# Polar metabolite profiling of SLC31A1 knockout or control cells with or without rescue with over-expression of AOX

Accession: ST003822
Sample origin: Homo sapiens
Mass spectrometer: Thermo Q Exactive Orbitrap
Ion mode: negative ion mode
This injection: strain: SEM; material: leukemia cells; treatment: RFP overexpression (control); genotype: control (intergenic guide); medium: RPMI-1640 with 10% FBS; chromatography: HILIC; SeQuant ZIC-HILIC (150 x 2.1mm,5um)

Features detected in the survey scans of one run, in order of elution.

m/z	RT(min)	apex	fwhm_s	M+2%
102.056	9.40	1.1e6	12	-
152.060	9.40	8.1e5	13	-
319.049	9.40	3.0e5	10	-
147.043	9.40	2.5e5	10	-
177.004	9.40	2.5e5	37	-
289.057	9.40	1.8e5	42	-
276.073	9.40	1.7e5	4	-
211.002	9.40	1.6e5	18	-
108.042	9.40	1.5e5	7	-
433.062	9.40	1.5e5	6	-
164.989	9.40	1.4e5	6	-
130.999	9.40	1.2e5	7	-
226.036	9.40	1.1e5	6	-
262.065	9.40	1.1e5	4	-
465.091	9.40	8.0e4	16	-
318.051	9.40	8.0e4	10	-
238.979	9.40	7.8e4	6	-
241.036	9.40	7.1e4	4	-
225.052	9.40	7.1e4	4	-
233.155	9.40	6.5e4	4	-
390.081	9.42	2.1e5	10	-
307.049	9.42	6.9e4	6	-
218.031	9.42	6.1e5	19	-
168.028	9.42	4.2e5	10	-
349.042	9.42	2.6e5	16	-
229.036	9.42	1.9e5	19	-
535.127	9.42	1.7e5	9	-
535.027	9.42	1.6e5	26	-
126.020	9.42	1.5e5	28	-
315.082	9.42	1.3e5	7	-
279.073	9.42	1.2e5	18	-
242.176	9.42	1.1e5	4	-
427.959	9.42	1.1e5	12	-
164.028	9.42	1.0e5	9	-
450.092	9.42	9.3e4	10	-
100.987	9.42	8.0e4	6	-
280.983	9.42	6.8e4	10	-
214.049	9.45	1.4e6	12	-
169.015	9.45	4.1e5	30	-
143.108	9.45	2.3e5	528	-
